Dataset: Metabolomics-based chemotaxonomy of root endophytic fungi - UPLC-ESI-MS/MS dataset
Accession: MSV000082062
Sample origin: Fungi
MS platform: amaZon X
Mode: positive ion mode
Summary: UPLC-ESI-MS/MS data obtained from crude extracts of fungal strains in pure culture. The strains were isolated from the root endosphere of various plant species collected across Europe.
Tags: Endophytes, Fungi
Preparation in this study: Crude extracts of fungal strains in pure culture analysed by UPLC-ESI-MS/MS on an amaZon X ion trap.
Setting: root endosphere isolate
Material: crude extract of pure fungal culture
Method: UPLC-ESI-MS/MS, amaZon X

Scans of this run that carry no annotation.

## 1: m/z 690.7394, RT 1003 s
1) (232.0130;23)
2) (335.9971;41)
3) (338.3369;12)
4) (349.9691;100)
5) (350.9007;15)
6) (353.9865;10)
7) (368.0203;11)
8) (463.0785;39)
9) (477.0396;17)
10) (563.1827;93)
11) (564.1915;32)
12) (571.3133;23)
13) (577.2817;45)
14) (578.2975;17)

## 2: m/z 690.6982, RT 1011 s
1) (335.9572;45)
2) (350.0286;65)
3) (351.0156;14)
4) (463.0226;11)
5) (477.0379;16)
6) (549.3221;10)
7) (563.1812;100)
8) (564.0753;15)
9) (565.1891;12)
10) (571.2545;13)
11) (577.2354;48)
12) (578.3591;12)
13) (607.2615;15)
14) (608.3165;13)

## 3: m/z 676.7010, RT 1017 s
1) (218.0308;10)
2) (335.9916;100)
3) (337.0517;24)
4) (349.9992;31)
5) (350.9236;8)
6) (354.0165;7)
7) (463.0345;41)
8) (549.1863;40)
9) (550.1418;8)
10) (563.2014;88)
11) (564.1608;25)
12) (593.3098;49)
13) (594.3181;14)
14) (595.2500;31)

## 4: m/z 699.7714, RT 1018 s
1) (195.9314;5)
2) (210.0228;11)
3) (215.0809;4)
4) (441.1453;4)
5) (445.8347;5)
6) (537.1579;9)
7) (645.2409;4)
8) (653.1174;4)
9) (654.2863;100)
10) (655.3090;47)
11) (656.1819;7)
12) (673.9908;4)
13) (677.0760;4)
14) (680.6091;8)

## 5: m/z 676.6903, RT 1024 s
1) (218.0250;18)
2) (335.9691;69)
3) (336.8506;18)
4) (350.0066;51)
5) (449.0503;23)
6) (450.0495;13)
7) (463.1866;32)
8) (549.1661;47)
9) (563.2316;100)
10) (564.0814;21)
11) (565.1918;14)
12) (593.3119;36)
13) (594.3115;8)
14) (595.2301;21)

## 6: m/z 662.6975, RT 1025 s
1) (195.9952;6)
2) (217.9733;4)
3) (336.0119;66)
4) (336.9236;14)
5) (353.9417;5)
6) (354.9404;4)
7) (405.0418;5)
8) (448.9793;33)
9) (450.0966;22)
10) (523.3038;6)
11) (549.1814;100)
12) (550.2012;27)
13) (580.1578;5)
14) (643.2811;8)

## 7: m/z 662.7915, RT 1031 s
1) (217.9288;6)
2) (324.2719;6)
3) (336.0051;92)
4) (336.9973;17)
5) (354.0683;13)
6) (449.0082;37)
7) (450.0946;8)
8) (478.0534;5)
9) (522.9620;6)
10) (523.3974;22)
11) (549.2024;100)
12) (550.2280;23)
13) (551.0481;12)
14) (617.4101;6)

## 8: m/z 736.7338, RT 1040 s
1) (276.0116;2)
2) (444.8987;2)
3) (457.0218;2)
4) (458.3360;4)
5) (654.0058;15)
6) (654.3039;100)
7) (655.2761;39)
8) (656.3093;10)
9) (691.9526;3)

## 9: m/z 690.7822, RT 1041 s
1) (335.9890;35)
2) (336.9694;18)
3) (349.9881;100)
4) (350.9914;13)
5) (353.8967;12)
6) (368.0541;17)
7) (407.0304;19)
8) (463.0239;18)
9) (477.1252;10)
10) (550.4703;16)
11) (563.2230;76)
12) (564.1063;22)
13) (577.1877;39)
14) (578.2001;25)

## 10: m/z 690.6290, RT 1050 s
1) (231.9930;22)
2) (336.0324;67)
3) (349.8982;32)
4) (368.8972;15)
5) (380.8968;14)
6) (446.8032;26)
7) (463.0977;32)
8) (477.0086;38)
9) (563.1035;100)
10) (564.1765;47)
11) (565.2405;17)
12) (576.1155;16)
13) (577.1234;41)
14) (578.4536;20)

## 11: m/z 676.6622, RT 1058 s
1) (217.9124;10)
2) (231.8657;9)
3) (336.0010;90)
4) (336.8322;25)
5) (350.0158;39)
6) (350.9385;16)
7) (448.8376;10)
8) (449.0628;40)
9) (463.1260;34)
10) (464.0671;32)
11) (549.2268;28)
12) (550.1846;17)
13) (563.1952;100)
14) (564.1761;25)

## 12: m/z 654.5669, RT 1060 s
1) (195.1784;16)
2) (195.9366;69)
3) (197.0841;26)
4) (210.1251;32)
5) (210.9907;17)
6) (213.9829;88)
7) (214.9416;20)
8) (341.1782;41)
9) (441.0247;100)
10) (444.8971;40)
11) (527.2277;16)
12) (528.0839;12)
13) (541.2305;18)
14) (616.7715;21)

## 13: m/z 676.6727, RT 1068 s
1) (335.9623;60)
2) (337.0042;37)
3) (350.8185;16)
4) (351.1847;9)
5) (356.1783;9)
6) (463.0857;47)
7) (464.1252;21)
8) (549.1289;33)
9) (550.1763;26)
10) (551.0958;9)
11) (563.1741;100)
12) (591.1780;13)
13) (632.2173;24)
14) (669.2719;11)

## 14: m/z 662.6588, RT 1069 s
1) (335.9728;100)
2) (336.9767;15)
3) (435.8969;6)
4) (449.0602;18)
5) (449.9105;14)
6) (496.1197;4)
7) (549.1890;77)
8) (550.3836;8)
9) (551.0432;12)
10) (552.1965;9)
11) (607.2362;15)
12) (608.0840;5)
13) (640.0531;11)
14) (645.4287;5)

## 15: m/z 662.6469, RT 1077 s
1) (217.8949;11)
2) (219.0389;17)
3) (222.8032;13)
4) (335.9169;70)
5) (336.1646;14)
6) (336.9876;26)
7) (436.0529;9)
8) (449.2397;10)
9) (549.1211;100)
10) (550.0581;40)
11) (550.9810;31)
12) (552.2719;17)
13) (603.3342;10)
14) (607.2416;16)

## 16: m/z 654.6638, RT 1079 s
1) (195.9705;94)
2) (210.0119;97)
3) (211.1156;18)
4) (213.9579;100)
5) (314.0573;59)
6) (314.3666;22)
7) (413.9899;13)
8) (440.8738;100)
9) (527.1151;15)
10) (528.2092;22)
11) (541.0907;14)
12) (542.0227;22)
13) (626.2229;49)
14) (627.2714;19)

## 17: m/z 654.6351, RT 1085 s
1) (196.0512;63)
2) (209.9667;100)
3) (211.0533;36)
4) (211.8969;18)
5) (213.9517;38)
6) (228.0356;51)
7) (427.0489;51)
8) (440.9857;26)
9) (540.5238;15)
10) (541.1781;22)
11) (542.2101;18)
12) (599.8032;31)
13) (626.3041;45)
14) (627.2756;57)

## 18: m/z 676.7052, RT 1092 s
1) (217.9470;22)
2) (218.9025;21)
3) (235.9594;20)
4) (336.0159;83)
5) (349.2727;22)
6) (350.0101;62)
7) (354.1156;39)
8) (368.9602;25)
9) (449.0131;26)
10) (463.1295;25)
11) (481.0230;17)
12) (549.1748;84)
13) (563.1929;100)
14) (564.0839;37)

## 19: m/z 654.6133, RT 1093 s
1) (194.9882;15)
2) (195.9646;100)
3) (210.0780;33)
4) (210.9907;48)
5) (213.9576;48)
6) (227.9114;75)
7) (428.2404;17)
8) (441.0220;15)
9) (444.9883;13)
10) (526.2089;14)
11) (527.2389;8)
12) (541.1994;59)
13) (571.7704;10)
14) (573.7091;19)

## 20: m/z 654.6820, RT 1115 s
1) (196.0219;100)
2) (209.9284;35)
3) (210.1440;73)
4) (214.0727;39)
5) (228.0216;28)
6) (228.9602;17)
7) (282.0526;29)
8) (427.0202;50)
9) (441.1475;30)
10) (441.9904;22)
11) (458.7143;41)
12) (541.2057;78)
13) (542.2399;17)
14) (619.0696;20)
